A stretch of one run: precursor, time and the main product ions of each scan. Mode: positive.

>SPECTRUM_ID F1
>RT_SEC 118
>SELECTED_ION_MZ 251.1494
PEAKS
[81.070, 9]
[83.048, 40]
[85.065, 39]
[93.072, 8]
[95.014, 100]
[95.084, 8]
[109.059, 6]
[109.096, 6]
[119.086, 5]
[129.077, 6]
[146.101, 8]
[147.079, 28]
[167.131, 9]

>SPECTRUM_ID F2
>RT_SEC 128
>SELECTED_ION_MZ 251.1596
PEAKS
[79.054, 6]
[81.068, 12]
[83.050, 24]
[84.049, 11]
[85.065, 34]
[86.066, 7]
[95.014, 100]
[96.013, 9]
[97.059, 8]
[105.072, 7]
[111.041, 5]
[119.094, 7]
[121.099, 12]
[125.061, 11]
[147.079, 22]
[148.081, 11]
[151.108, 8]
[193.107, 6]

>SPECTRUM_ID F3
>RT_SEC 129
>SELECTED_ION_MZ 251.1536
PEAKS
[67.051, 6]
[79.052, 6]
[81.068, 6]
[83.049, 24]
[85.031, 6]
[85.067, 15]
[93.072, 8]
[95.013, 100]
[95.090, 6]
[96.013, 10]
[97.064, 5]
[105.072, 6]
[111.045, 6]
[121.099, 26]
[147.079, 27]
[151.088, 5]

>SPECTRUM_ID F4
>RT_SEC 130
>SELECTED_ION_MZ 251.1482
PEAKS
[79.064, 8]
[81.069, 9]
[83.049, 27]
[85.064, 26]
[95.013, 100]
[96.014, 7]
[119.080, 7]
[121.102, 5]
[147.081, 13]
[148.082, 10]
[167.102, 10]

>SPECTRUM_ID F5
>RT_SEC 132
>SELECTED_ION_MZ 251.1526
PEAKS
[79.057, 9]
[81.069, 10]
[83.049, 40]
[84.052, 8]
[85.063, 34]
[91.058, 5]
[93.071, 10]
[95.013, 100]
[96.016, 7]
[105.065, 7]
[111.043, 6]
[119.087, 8]
[121.089, 7]
[129.077, 6]
[147.082, 35]
[148.086, 7]
[167.104, 8]

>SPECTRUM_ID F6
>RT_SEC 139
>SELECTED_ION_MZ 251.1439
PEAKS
[57.070, 5]
[79.057, 6]
[81.029, 6]
[81.068, 8]
[83.051, 25]
[84.055, 13]
[85.065, 33]
[91.050, 12]
[95.012, 100]
[96.017, 7]
[105.070, 8]
[119.081, 9]
[121.103, 10]
[125.057, 9]
[147.076, 17]
[148.080, 8]
[149.056, 5]
[167.101, 13]

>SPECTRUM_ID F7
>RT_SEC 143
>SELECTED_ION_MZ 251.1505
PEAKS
[57.070, 8]
[67.052, 9]
[79.054, 12]
[83.049, 34]
[85.064, 43]
[93.070, 6]
[95.013, 100]
[96.016, 9]
[119.089, 6]
[121.103, 10]
[125.059, 7]
[129.075, 8]
[139.035, 6]
[139.115, 6]
[147.086, 11]
[149.093, 9]

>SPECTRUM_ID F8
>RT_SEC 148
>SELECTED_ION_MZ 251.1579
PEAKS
[79.056, 11]
[83.049, 27]
[83.095, 5]
[84.049, 9]
[85.064, 36]
[95.012, 100]
[96.023, 9]
[97.063, 9]
[105.065, 6]
[119.087, 8]
[125.069, 8]
[129.067, 5]
[131.081, 10]
[147.078, 11]
[148.086, 7]
[167.102, 6]
[170.151, 6]
[213.136, 5]

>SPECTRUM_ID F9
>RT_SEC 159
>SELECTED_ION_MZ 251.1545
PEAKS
[79.051, 12]
[81.071, 10]
[83.048, 37]
[84.049, 7]
[85.066, 34]
[95.013, 100]
[96.018, 13]
[119.086, 6]
[121.102, 14]
[129.069, 9]
[147.081, 15]
[148.116, 6]

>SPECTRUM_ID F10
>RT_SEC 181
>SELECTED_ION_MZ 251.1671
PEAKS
[57.073, 7]
[71.047, 5]
[79.055, 11]
[81.031, 7]
[83.052, 17]
[84.056, 6]
[85.067, 24]
[87.014, 7]
[95.014, 100]
[97.064, 5]
[111.046, 8]
[117.060, 5]
[121.098, 12]
[131.089, 7]
[147.084, 15]
[167.103, 5]

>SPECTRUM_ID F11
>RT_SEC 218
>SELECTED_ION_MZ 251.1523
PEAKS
[57.068, 5]
[83.053, 13]
[84.051, 5]
[85.064, 40]
[93.071, 7]
[95.012, 100]
[96.017, 5]
[105.068, 5]
[107.052, 5]
[117.074, 7]
[119.088, 11]
[121.099, 16]
[125.062, 6]
[129.067, 10]
[147.084, 12]
[148.081, 7]

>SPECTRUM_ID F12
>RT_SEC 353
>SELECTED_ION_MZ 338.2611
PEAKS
[85.025, 14]
[127.038, 12]
[135.112, 12]
[145.028, 40]
[164.108, 17]
[177.052, 100]
[336.256, 25]

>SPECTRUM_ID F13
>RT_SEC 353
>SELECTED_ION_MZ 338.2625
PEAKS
[106.061, 14]
[135.040, 15]
[137.059, 19]
[145.028, 39]
[164.106, 48]
[177.055, 100]
[336.246, 54]

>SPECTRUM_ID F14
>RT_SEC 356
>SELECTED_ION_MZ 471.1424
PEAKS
[71.048, 35]
[85.029, 35]
[86.035, 4]
[98.037, 3]
[129.059, 8]
[143.092, 3]
[147.068, 10]
[148.071, 4]
[161.135, 5]
[163.040, 100]
[164.047, 11]
[181.049, 6]
[189.137, 5]
[206.077, 5]
[207.136, 7]
[226.142, 4]
[325.101, 13]
[326.103, 4]
[409.088, 4]
[413.031, 3]

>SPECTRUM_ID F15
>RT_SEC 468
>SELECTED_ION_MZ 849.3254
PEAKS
[149.062, 15]
[150.072, 5]
[175.042, 7]
[176.039, 7]
[177.056, 20]
[219.073, 9]
[325.104, 100]
[325.196, 6]
[326.111, 14]
[328.172, 7]
[339.115, 6]
[343.114, 11]
[353.223, 6]
[371.177, 6]
[487.158, 26]
[488.147, 7]
[504.799, 8]

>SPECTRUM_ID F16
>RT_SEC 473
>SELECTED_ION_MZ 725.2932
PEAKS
[97.028, 22]
[155.069, 6]
[167.034, 52]
[168.042, 6]
[207.063, 75]
[207.138, 28]
[208.070, 11]
[225.148, 9]
[235.149, 6]
[275.089, 14]
[303.088, 15]
[321.093, 100]
[322.100, 29]
[339.118, 37]
[340.112, 9]
[719.085, 6]

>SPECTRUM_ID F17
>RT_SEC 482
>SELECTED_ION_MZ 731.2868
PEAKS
[175.068, 6]
[207.065, 100]
[208.070, 10]
[225.075, 11]
[327.157, 5]
[328.201, 4]
[331.171, 5]
[369.115, 21]
[370.120, 8]
[371.135, 4]

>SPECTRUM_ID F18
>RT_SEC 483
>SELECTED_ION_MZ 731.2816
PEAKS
[207.065, 100]
[207.142, 10]
[208.070, 12]
[327.156, 7]
[343.145, 4]
[351.107, 8]
[369.120, 21]
[370.120, 7]

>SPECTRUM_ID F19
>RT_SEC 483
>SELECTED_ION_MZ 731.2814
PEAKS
[137.067, 5]
[175.044, 4]
[207.066, 100]
[208.072, 11]
[209.068, 4]
[225.079, 6]
[369.117, 25]
[370.121, 5]
[454.153, 4]

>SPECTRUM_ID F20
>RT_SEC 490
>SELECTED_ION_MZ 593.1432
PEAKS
[97.024, 5]
[115.033, 4]
[223.122, 3]
[285.077, 100]
[286.081, 25]
[326.088, 3]
[327.103, 3]
[331.085, 4]
[461.114, 6]
[593.142, 11]

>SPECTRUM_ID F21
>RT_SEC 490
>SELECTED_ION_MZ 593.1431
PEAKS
[133.045, 3]
[163.038, 3]
[285.075, 100]
[286.082, 15]
[287.074, 3]
[287.131, 3]
[399.129, 3]
[461.104, 11]
[593.150, 10]

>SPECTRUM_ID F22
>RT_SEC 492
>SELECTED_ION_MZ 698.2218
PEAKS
[167.034, 5]
[177.054, 31]
[189.087, 3]
[207.065, 100]
[208.067, 13]
[219.103, 4]
[227.192, 3]
[238.748, 3]
[291.086, 7]
[309.094, 6]
[331.080, 7]
[339.101, 4]
[339.138, 3]
[383.108, 8]
[384.092, 7]
[528.160, 3]

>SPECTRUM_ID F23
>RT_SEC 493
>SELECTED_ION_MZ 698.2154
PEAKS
[147.051, 4]
[167.030, 9]
[175.047, 5]
[177.056, 25]
[207.065, 100]
[208.068, 11]
[227.160, 4]
[245.078, 4]
[291.087, 11]
[325.143, 3]
[331.081, 3]
[339.135, 6]
[383.101, 15]
[384.103, 3]

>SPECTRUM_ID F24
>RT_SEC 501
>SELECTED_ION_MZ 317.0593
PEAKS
[302.041, 100]
[303.040, 16]
[304.059, 8]

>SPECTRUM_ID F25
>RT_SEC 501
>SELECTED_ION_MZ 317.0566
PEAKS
[120.099, 6]
[169.009, 5]
[189.157, 5]
[301.063, 7]
[302.040, 100]
[302.138, 8]
[303.046, 21]

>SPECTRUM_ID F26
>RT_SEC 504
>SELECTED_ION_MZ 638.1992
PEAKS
[145.025, 10]
[177.054, 100]
[178.057, 11]
[207.061, 5]
[261.058, 5]
[301.068, 14]
[302.084, 4]
[353.080, 15]
[423.359, 4]
[427.138, 9]

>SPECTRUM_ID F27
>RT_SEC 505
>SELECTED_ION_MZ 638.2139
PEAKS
[81.030, 8]
[145.024, 6]
[177.056, 100]
[178.054, 11]
[179.056, 5]
[301.069, 34]
[302.083, 6]
[303.063, 6]
[339.108, 5]
[353.085, 21]
[353.151, 7]
[423.867, 6]

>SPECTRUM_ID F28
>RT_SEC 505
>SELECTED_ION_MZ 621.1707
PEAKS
[137.066, 6]
[177.055, 100]
[178.055, 19]
[311.097, 9]
[329.103, 13]
[353.084, 23]
[354.116, 6]
[445.156, 5]

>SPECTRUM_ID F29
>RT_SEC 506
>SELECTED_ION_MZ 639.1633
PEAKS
[145.025, 5]
[177.055, 100]
[178.058, 22]
[251.087, 5]
[270.154, 5]
[301.070, 93]
[302.071, 15]
[353.084, 14]
[426.762, 5]
[427.126, 6]

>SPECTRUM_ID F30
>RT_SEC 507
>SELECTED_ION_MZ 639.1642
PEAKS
[177.055, 53]
[178.060, 7]
[271.057, 6]
[301.069, 100]
[302.075, 22]
[303.084, 5]
[303.216, 3]
[324.706, 3]
[345.099, 3]
[353.096, 4]
[427.105, 4]
[461.311, 3]
[463.127, 4]
[603.213, 3]

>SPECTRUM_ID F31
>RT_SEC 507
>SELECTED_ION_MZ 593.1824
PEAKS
[115.033, 6]
[193.202, 4]
[299.092, 100]
[300.095, 19]
[300.152, 4]
[301.082, 6]
[331.077, 33]
[332.093, 5]

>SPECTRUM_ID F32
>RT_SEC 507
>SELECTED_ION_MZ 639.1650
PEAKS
[177.055, 49]
[178.057, 11]
[286.043, 3]
[301.070, 100]
[301.266, 3]
[302.071, 19]
[321.095, 3]
[339.113, 4]

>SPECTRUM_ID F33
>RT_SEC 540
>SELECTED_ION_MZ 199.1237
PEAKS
[55.935, 5]
[67.053, 12]
[69.068, 11]
[73.078, 5]
[77.040, 15]
[79.053, 100]
[80.056, 7]
[81.069, 70]
[82.072, 15]
[83.049, 93]
[91.053, 11]
[93.070, 69]
[95.087, 28]
[97.064, 47]
[105.071, 5]
[107.050, 10]
[107.086, 36]
[108.087, 5]
[109.101, 14]
[111.076, 8]
[119.090, 5]
[121.096, 7]
[125.058, 35]
[135.117, 51]
[136.117, 11]
[153.123, 15]
[159.123, 5]

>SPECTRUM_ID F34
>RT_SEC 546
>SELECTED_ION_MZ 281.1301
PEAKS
[79.055, 7]
[83.049, 100]
[84.049, 11]
[93.068, 5]
[105.071, 40]
[107.083, 6]
[119.085, 5]
[121.061, 6]
[121.095, 5]
[131.087, 7]
[133.066, 29]
[135.082, 6]
[143.081, 7]
[147.073, 6]
[161.059, 33]
[162.060, 5]
[163.071, 9]
[179.068, 15]
[190.079, 6]
[217.124, 11]

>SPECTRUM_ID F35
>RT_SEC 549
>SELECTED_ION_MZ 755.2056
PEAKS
[177.054, 16]
[285.079, 100]
[286.081, 22]
[287.073, 7]
[291.078, 9]
[412.190, 7]
[417.094, 6]
[447.120, 20]
[447.211, 7]
[448.129, 18]

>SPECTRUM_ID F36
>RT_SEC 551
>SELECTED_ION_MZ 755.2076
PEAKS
[168.022, 8]
[177.053, 33]
[178.058, 6]
[274.290, 5]
[285.078, 100]
[286.086, 20]
[291.085, 10]
[309.085, 7]
[447.130, 23]
[703.399, 6]
[755.201, 6]

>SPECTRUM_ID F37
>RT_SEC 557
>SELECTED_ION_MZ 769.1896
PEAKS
[97.028, 21]
[167.032, 17]
[177.054, 78]
[207.075, 6]
[285.076, 100]
[286.077, 32]
[291.084, 28]
[292.086, 11]
[309.100, 15]
[461.102, 86]
[462.100, 20]
[769.187, 37]

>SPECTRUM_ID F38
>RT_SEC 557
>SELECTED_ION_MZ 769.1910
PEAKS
[97.031, 13]
[167.034, 16]
[177.054, 88]
[178.058, 10]
[207.060, 3]
[207.136, 4]
[263.075, 3]
[285.074, 100]
[286.080, 21]
[291.087, 34]
[292.094, 4]
[309.102, 9]
[326.154, 4]
[461.107, 83]
[462.109, 29]
[463.108, 5]
[527.418, 5]
[769.191, 23]

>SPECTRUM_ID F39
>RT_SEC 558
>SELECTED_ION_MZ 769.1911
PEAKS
[97.030, 6]
[145.027, 3]
[167.033, 16]
[168.036, 3]
[177.056, 69]
[178.054, 9]
[190.063, 3]
[201.092, 3]
[217.082, 3]
[245.073, 3]
[264.096, 3]
[285.074, 100]
[286.079, 19]
[287.077, 3]
[291.088, 23]
[292.094, 3]
[309.095, 8]
[340.104, 3]
[461.105, 76]
[462.112, 14]
[463.113, 3]
[485.117, 4]
[593.193, 3]
[593.939, 3]
[595.254, 4]
[769.192, 21]

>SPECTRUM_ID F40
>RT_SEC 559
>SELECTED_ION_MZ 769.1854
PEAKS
[97.026, 23]
[167.037, 14]
[177.054, 87]
[178.064, 11]
[273.072, 3]
[274.072, 3]
[285.074, 100]
[286.082, 19]
[291.086, 32]
[292.089, 7]
[309.100, 7]
[461.110, 76]
[461.260, 6]
[462.115, 22]
[463.121, 4]
[464.868, 4]
[485.119, 5]
[593.157, 3]
[689.354, 5]
[769.186, 26]

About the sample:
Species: Eremophila conferta
Mass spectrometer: micrOTOF-Q II
Phylogenetic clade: h10
Material: leaf extract
Setting: eremean
Study: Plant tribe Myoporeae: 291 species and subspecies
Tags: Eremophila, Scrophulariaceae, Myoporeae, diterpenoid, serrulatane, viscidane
